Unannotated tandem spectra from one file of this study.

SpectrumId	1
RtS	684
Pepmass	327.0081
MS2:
98.984 , 100
174.992 , 19
251.000 , 14
327.008 , 3
